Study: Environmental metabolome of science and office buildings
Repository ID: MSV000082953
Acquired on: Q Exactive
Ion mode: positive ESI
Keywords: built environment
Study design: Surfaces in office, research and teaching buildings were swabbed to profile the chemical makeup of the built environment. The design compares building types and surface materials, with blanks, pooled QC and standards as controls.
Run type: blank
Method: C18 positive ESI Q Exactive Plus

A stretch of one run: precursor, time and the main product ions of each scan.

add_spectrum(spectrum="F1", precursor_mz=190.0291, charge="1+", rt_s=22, peaks=[(84.9597,71),(97.0075,108),(106.9918,283),(111.0231,151),(121.0075,104),(125.0024,1000),(128.9506,197),(139.0180,327),(146.9612,235),(149.0230,92),(158.0026,351),(166.9881,70),(167.0124,71),(176.0132,353)])

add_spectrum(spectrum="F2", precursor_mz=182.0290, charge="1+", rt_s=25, peaks=[(72.9370,167),(90.9475,82),(95.0490,50),(113.9635,934),(116.9656,66),(123.0438,98),(130.9818,86),(131.9741,512),(141.9584,284),(144.9973,71),(156.9973,49),(159.0129,1000),(159.9689,422),(160.0130,52)])

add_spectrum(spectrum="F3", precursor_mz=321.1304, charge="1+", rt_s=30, peaks=[(84.9597,118),(95.0489,72),(116.0599,71),(200.9188,293),(218.1183,75),(218.9286,101),(228.9136,316),(246.9256,89),(256.8844,106),(256.9075,688),(274.8523,131),(274.9189,285),(280.9369,101),(321.1305,1000)])

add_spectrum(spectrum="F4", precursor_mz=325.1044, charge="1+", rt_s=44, peaks=[(95.0846,84),(161.0946,81),(188.1459,63),(243.0328,78),(244.9726,57),(260.9316,114),(261.0414,304),(262.0468,55),(274.9112,92),(284.8669,70),(284.8933,463),(302.9043,1000),(311.7890,64)])

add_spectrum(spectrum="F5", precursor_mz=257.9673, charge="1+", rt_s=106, peaks=[(81.0698,21),(95.0856,55),(140.0680,343),(194.9436,125),(217.9597,115),(234.9513,1000),(235.9517,47),(252.9620,78),(257.9675,171)])

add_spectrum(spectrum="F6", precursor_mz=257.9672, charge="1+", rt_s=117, peaks=[(57.0700,22),(81.0697,25),(95.0854,35),(109.1016,23),(140.0681,259),(151.0743,21),(194.9434,121),(198.0008,26),(216.9630,29),(217.9589,147),(234.9514,1000),(235.9506,21),(252.9615,62),(257.9667,161)])

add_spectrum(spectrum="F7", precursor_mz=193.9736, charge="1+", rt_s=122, peaks=[(72.9370,125),(89.0595,161),(90.9475,51),(113.9635,1000),(131.9741,787),(133.0859,29),(138.0660,23),(151.0386,22),(154.9901,77)])

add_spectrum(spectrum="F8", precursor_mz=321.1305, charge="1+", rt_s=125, peaks=[(84.9597,25),(149.0427,19),(192.8448,23),(200.9175,82),(218.9288,46),(228.9133,133),(234.9253,22),(238.8968,25),(246.9226,38),(256.9079,577),(274.8522,38),(274.9194,332),(279.9247,86),(321.1306,1000)])

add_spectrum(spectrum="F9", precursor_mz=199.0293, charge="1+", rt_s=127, peaks=[(55.9347,69),(88.9683,77),(97.0075,87),(106.9918,312),(125.0024,1000),(128.9506,321),(135.9452,119),(146.9611,377),(153.9557,116),(158.0026,573),(158.9611,177),(174.9848,180),(176.0132,520),(176.9713,78)])

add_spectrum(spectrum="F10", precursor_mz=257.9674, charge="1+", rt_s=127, peaks=[(81.0699,48),(95.0854,62),(99.0441,21),(140.0681,386),(194.9434,142),(217.9598,144),(234.9514,1000),(235.9509,69),(252.9622,99),(257.9679,193)])

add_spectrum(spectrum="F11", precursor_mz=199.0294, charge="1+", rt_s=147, peaks=[(88.9683,65),(97.0075,87),(106.9918,294),(125.0024,1000),(128.9506,290),(135.9453,105),(146.9612,303),(148.0182,53),(153.9557,106),(158.0027,527),(158.9610,150),(174.9849,141),(176.0132,483),(176.9716,62)])

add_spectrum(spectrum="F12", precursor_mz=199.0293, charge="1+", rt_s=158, peaks=[(88.9683,71),(97.0076,94),(106.9918,308),(125.0024,1000),(128.9505,278),(135.9452,102),(146.9611,308),(148.0183,59),(153.9557,99),(158.0026,545),(158.9610,146),(174.9849,128),(176.0132,473),(176.9718,69)])

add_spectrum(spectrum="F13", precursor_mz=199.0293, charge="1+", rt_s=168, peaks=[(88.9684,70),(97.0076,89),(106.9918,306),(125.0024,1000),(128.9506,278),(135.9453,108),(146.9612,316),(148.0183,66),(153.9557,104),(158.0027,488),(158.9611,156),(174.9848,114),(176.0132,463),(176.9722,75)])

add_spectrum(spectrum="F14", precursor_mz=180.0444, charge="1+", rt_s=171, peaks=[(56.9651,1000),(97.9913,363),(111.9683,95),(116.0018,556),(116.9660,70),(116.9721,66),(119.0493,60),(134.0125,84),(139.0178,86),(139.9812,270),(140.0681,198),(147.0439,145),(157.9925,132),(161.0595,87)])

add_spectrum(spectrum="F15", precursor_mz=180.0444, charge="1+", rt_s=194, peaks=[(55.0182,58),(56.9650,1000),(97.9913,420),(111.9682,56),(116.0018,425),(116.9647,89),(119.0490,73),(134.0124,63),(139.0176,61),(139.9813,289),(140.0681,373),(147.0438,163),(157.9925,145),(161.0573,94)])

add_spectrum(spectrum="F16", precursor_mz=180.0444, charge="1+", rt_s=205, peaks=[(55.0181,54),(56.9651,1000),(97.9913,434),(111.9682,44),(116.0018,403),(116.9646,60),(119.0490,58),(134.0125,73),(139.0179,78),(139.9813,194),(140.0682,330),(147.0441,124),(157.9925,127),(161.0597,87)])

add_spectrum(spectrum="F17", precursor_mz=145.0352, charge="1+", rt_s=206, peaks=[(81.0143,25),(97.0075,32),(99.0440,28),(121.9661,188),(122.0191,1000),(145.0352,143)])

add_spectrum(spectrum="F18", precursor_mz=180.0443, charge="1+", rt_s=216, peaks=[(55.0182,54),(56.9650,1000),(74.0964,49),(97.9913,367),(116.0018,386),(116.9645,56),(119.0489,45),(134.0123,63),(139.0177,76),(139.9812,159),(140.0681,395),(147.0438,113),(157.9926,103),(161.0596,65)])

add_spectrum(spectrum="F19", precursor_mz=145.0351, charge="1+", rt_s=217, peaks=[(97.0075,32),(99.0440,34),(104.0083,24),(121.9661,184),(122.0191,1000),(145.0350,150)])

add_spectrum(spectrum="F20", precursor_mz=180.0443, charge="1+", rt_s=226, peaks=[(55.0181,47),(56.9651,1000),(97.9913,442),(111.9685,44),(116.0018,481),(116.9713,50),(119.0490,48),(134.0125,76),(139.0178,116),(139.9807,144),(140.0681,522),(147.0438,136),(157.9926,135),(161.0598,83)])

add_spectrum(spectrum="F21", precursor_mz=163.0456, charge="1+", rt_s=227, peaks=[(80.9450,61),(100.0241,46),(103.0542,34),(105.0334,985),(106.0367,33),(116.9661,167),(122.0186,50),(131.0490,169),(138.0339,62),(139.9820,750),(140.0297,1000),(140.9816,39),(141.0244,36),(163.0459,922)])

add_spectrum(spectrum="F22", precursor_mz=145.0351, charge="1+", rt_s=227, peaks=[(62.9292,34),(97.0075,35),(99.0439,26),(103.9553,20),(121.9661,328),(122.0191,1000),(145.0351,176)])

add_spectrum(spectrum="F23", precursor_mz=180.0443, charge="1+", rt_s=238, peaks=[(55.0182,47),(56.9650,1000),(74.0963,46),(97.9912,393),(116.0018,433),(116.9712,52),(119.0491,51),(134.0123,60),(139.0177,111),(139.9805,101),(140.0680,446),(147.0437,116),(157.9925,112),(161.0592,68)])

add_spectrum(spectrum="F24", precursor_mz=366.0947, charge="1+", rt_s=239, peaks=[(59.0494,15),(71.0098,22),(75.0723,13),(109.8555,11),(129.0797,13),(140.0687,20),(201.2013,11),(239.0906,12),(243.0991,25),(274.8897,12),(366.0955,1000)])

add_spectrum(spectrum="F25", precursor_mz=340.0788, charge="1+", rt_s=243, peaks=[(170.9552,28),(340.0781,1000)])

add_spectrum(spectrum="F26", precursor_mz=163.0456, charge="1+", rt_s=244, peaks=[(80.9450,41),(100.0241,40),(105.0334,1000),(106.0368,30),(116.9660,149),(122.0190,53),(131.0491,117),(138.0340,60),(138.9854,26),(139.9820,591),(140.0296,928),(140.9821,30),(141.0243,32),(163.0458,849)])

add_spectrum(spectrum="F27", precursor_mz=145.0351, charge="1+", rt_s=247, peaks=[(62.9292,38),(97.0075,30),(99.0439,26),(104.0085,21),(121.9660,319),(122.0191,1000),(145.0351,184)])

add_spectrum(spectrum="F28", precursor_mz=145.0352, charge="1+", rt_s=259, peaks=[(62.9292,28),(97.0075,32),(98.0599,21),(99.0440,33),(121.9661,285),(122.0191,1000),(145.0351,198)])

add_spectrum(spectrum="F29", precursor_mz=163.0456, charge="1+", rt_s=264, peaks=[(80.9451,30),(100.0243,46),(103.0542,31),(105.0334,1000),(106.0368,36),(116.9660,77),(122.0189,54),(131.0490,130),(138.0342,55),(139.9821,355),(140.0297,922),(141.0242,29),(145.0647,32),(163.0459,904)])

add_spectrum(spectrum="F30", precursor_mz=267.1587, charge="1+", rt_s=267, peaks=[(70.0135,206),(73.0285,312),(81.0699,207),(89.0598,270),(95.0493,100),(95.0856,182),(99.0441,238),(133.0859,108),(167.1067,167),(203.0227,303),(209.1175,360),(225.9964,237),(249.1480,340),(267.1570,1000)])

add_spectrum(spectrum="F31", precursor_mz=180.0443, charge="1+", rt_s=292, peaks=[(56.9650,1000),(74.0964,49),(97.9912,387),(113.9636,41),(116.0018,399),(116.9722,77),(119.0492,49),(134.0125,57),(139.0178,135),(139.9897,59),(140.0681,515),(147.0439,115),(157.9927,60),(161.0597,50)])

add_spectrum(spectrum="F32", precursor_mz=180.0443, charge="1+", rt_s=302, peaks=[(55.0181,44),(56.9650,1000),(74.0963,42),(97.9913,396),(116.0018,419),(116.9721,99),(119.0489,54),(134.0124,53),(139.0178,144),(139.9878,63),(140.0681,510),(147.0439,137),(157.9926,54),(161.0596,69)])

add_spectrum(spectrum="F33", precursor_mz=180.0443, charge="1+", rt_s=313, peaks=[(55.0181,43),(56.9650,1000),(74.0963,49),(97.9912,419),(116.0018,469),(116.9720,119),(119.0489,48),(134.0124,81),(139.0177,207),(139.9888,80),(140.0681,517),(147.0438,106),(157.9925,46),(161.0597,67)])

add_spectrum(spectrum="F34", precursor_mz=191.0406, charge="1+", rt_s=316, peaks=[(105.9630,149),(116.9661,243),(128.0191,198),(133.1013,64),(139.9820,558),(140.0297,360),(149.0232,361),(150.0139,118),(154.9692,83),(163.0456,87),(167.9769,1000),(168.0244,526),(168.9770,66),(191.0413,145)])

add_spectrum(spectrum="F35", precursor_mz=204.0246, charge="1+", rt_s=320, peaks=[(60.0446,20),(69.0335,106),(97.1009,36),(111.0438,44),(116.9660,66),(125.0960,47),(138.9863,40),(139.9820,1000),(140.9824,39),(149.0234,35),(161.0122,31),(162.9978,129)])

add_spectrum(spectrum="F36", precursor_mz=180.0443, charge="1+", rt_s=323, peaks=[(56.9650,1000),(74.0964,50),(97.9912,396),(116.0018,531),(116.9720,119),(119.0492,37),(120.0521,34),(134.0124,76),(139.0177,231),(139.1116,40),(139.9889,90),(140.0680,536),(147.0439,97),(161.0600,51)])

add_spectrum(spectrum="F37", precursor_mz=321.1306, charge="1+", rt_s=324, peaks=[(64.9220,60),(109.0652,70),(130.1442,64),(150.8961,62),(170.0958,63),(321.1296,1000)])

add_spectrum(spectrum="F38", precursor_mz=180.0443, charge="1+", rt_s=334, peaks=[(55.0181,36),(56.9650,1000),(74.0963,44),(97.9912,381),(113.9636,44),(116.0018,440),(116.9719,148),(119.0490,40),(134.0125,82),(139.0177,220),(139.9882,142),(140.0681,572),(147.0439,126),(161.0597,63)])

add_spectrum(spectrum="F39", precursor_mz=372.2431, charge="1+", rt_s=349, peaks=[(57.0702,7),(73.0281,8),(89.0596,11),(91.0571,22),(133.0862,7),(268.2632,263),(269.2666,58),(283.2624,86),(285.0086,8),(344.1744,22),(355.0709,18),(356.2137,7),(357.2176,9),(372.2430,1000)])

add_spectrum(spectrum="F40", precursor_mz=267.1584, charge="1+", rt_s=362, peaks=[(57.0702,302),(73.0284,331),(81.0699,308),(89.0596,395),(90.9765,291),(95.0853,436),(99.0441,398),(109.1013,241),(123.0802,244),(135.1171,234),(209.1173,368),(249.1489,363),(249.1836,255),(267.1553,1000)])

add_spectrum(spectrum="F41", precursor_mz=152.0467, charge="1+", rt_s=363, peaks=[(87.0039,119),(88.0041,382),(88.0230,147),(89.0018,97),(97.0095,249),(98.0071,76),(100.0142,100),(110.0199,108),(111.0201,1000),(112.0178,291),(115.9640,82),(120.0253,46),(133.9745,59),(138.9801,53)])

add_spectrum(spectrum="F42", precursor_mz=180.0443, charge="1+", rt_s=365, peaks=[(55.0181,48),(56.9650,1000),(74.0963,77),(97.9912,368),(113.9636,66),(116.0018,457),(116.9718,339),(119.0490,56),(134.0124,74),(139.0177,243),(139.9879,335),(140.0680,813),(147.0438,145),(161.0596,66)])

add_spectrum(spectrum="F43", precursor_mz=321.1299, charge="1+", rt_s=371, peaks=[(51.0288,75),(71.0857,106),(97.1010,87),(107.0855,95),(303.1393,292),(321.1321,1000)])

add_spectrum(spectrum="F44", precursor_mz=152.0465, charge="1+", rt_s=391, peaks=[(78.9986,51),(87.0039,61),(88.0041,544),(88.0229,71),(89.0018,156),(97.0094,282),(98.0071,81),(100.0142,91),(110.0199,41),(111.0200,1000),(112.0177,286),(115.9639,122),(133.9744,81),(138.9799,62)])

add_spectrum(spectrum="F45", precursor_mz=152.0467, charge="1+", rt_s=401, peaks=[(78.9987,36),(88.0041,247),(88.0229,36),(89.0018,67),(97.0095,130),(98.0072,37),(100.0142,62),(110.0199,33),(111.0201,1000),(112.0177,272),(115.9639,60),(120.0254,23),(133.9745,40),(138.9799,40)])

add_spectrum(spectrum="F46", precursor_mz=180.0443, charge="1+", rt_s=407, peaks=[(56.9650,532),(74.0964,96),(97.9912,236),(98.9612,63),(116.0018,171),(116.9718,1000),(119.0489,60),(139.0179,92),(139.9878,830),(140.0681,952),(147.0439,147),(148.9613,88),(161.0598,89),(171.9780,54)])

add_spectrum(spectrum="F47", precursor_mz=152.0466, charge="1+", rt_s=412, peaks=[(78.9987,46),(87.0039,22),(88.0041,396),(89.0018,113),(97.0094,173),(98.0071,54),(100.0141,80),(110.0199,23),(111.0200,1000),(112.0177,288),(115.9638,90),(117.9592,24),(133.9744,56),(138.9798,50)])

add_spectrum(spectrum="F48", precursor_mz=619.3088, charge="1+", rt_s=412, peaks=[(56.9607,12),(100.8753,13),(119.9188,12),(195.0846,14),(239.0882,12),(326.0700,17),(387.0980,11),(472.2739,14),(499.3590,131),(563.9517,15),(619.3083,1000)])

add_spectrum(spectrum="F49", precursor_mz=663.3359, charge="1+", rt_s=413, peaks=[(104.0805,22),(179.9181,18),(211.2369,20),(247.7789,19),(339.6774,23),(543.3868,126),(617.2433,51),(663.3346,1000)])

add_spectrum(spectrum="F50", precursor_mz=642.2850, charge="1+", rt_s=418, peaks=[(57.9564,34),(62.0048,31),(63.8859,38),(158.0450,44),(284.2691,41),(454.2676,44),(528.2217,290),(529.2256,200),(530.2369,55),(542.2367,47),(642.2841,1000)])

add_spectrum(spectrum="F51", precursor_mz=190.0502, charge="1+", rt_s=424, peaks=[(116.9663,38),(125.0959,39),(139.9821,103),(148.0389,43),(148.0865,66),(149.0232,1000),(149.0594,61),(149.0818,50),(150.0267,44),(166.9889,31),(167.9767,165),(168.0241,66),(172.0861,41),(190.0495,25)])

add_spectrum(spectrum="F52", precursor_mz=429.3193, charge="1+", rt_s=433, peaks=[(65.9717,14),(74.0061,14),(311.2945,297),(388.2820,19),(429.3179,1000)])

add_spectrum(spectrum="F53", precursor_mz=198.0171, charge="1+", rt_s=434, peaks=[(74.0966,29),(74.9375,77),(91.0541,403),(95.0855,36),(115.9640,1000),(125.0022,76),(125.0596,27),(133.9746,600),(151.0386,73),(156.9905,532),(158.0036,41),(158.1539,47),(176.0134,44),(179.0705,37)])

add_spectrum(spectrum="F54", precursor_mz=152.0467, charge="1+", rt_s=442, peaks=[(78.9987,47),(88.0041,393),(89.0018,113),(97.0095,135),(98.0072,38),(100.0141,74),(111.0201,1000),(112.0177,293),(115.9639,86),(117.9593,23),(133.9745,50),(138.9799,49)])

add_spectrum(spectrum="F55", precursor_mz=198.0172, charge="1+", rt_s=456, peaks=[(74.0963,26),(74.9375,67),(81.0698,23),(91.0542,287),(92.9480,26),(97.0648,22),(115.9640,1000),(125.0023,33),(125.0596,21),(133.9745,651),(151.0391,54),(156.9904,677),(158.1539,33),(181.1010,21)])

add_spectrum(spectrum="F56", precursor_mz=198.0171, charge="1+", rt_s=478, peaks=[(74.9374,70),(83.0855,21),(91.0541,289),(92.9479,29),(95.0853,23),(115.9640,1000),(133.9745,521),(151.0385,34),(156.9904,560),(158.1538,34),(181.1007,20)])

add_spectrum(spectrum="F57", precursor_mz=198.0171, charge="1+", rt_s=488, peaks=[(74.0965,20),(74.9374,59),(83.0853,20),(91.0541,257),(92.9480,25),(95.0852,23),(115.9639,1000),(133.9745,581),(151.0387,23),(156.9904,714),(158.1536,38),(181.1006,24),(198.0168,24)])

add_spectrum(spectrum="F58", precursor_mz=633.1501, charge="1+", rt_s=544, peaks=[(61.9697,22),(63.0066,27),(76.0804,25),(229.7702,31),(633.1516,1000)])

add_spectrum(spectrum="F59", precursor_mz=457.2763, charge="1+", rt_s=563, peaks=[(57.0700,17),(73.0283,13),(115.9640,17),(156.9909,15),(282.0226,19),(457.2769,1000)])

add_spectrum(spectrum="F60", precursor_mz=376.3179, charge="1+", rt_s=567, peaks=[(56.9974,35),(74.9029,33),(156.1382,35),(336.1197,55),(376.3180,1000)])
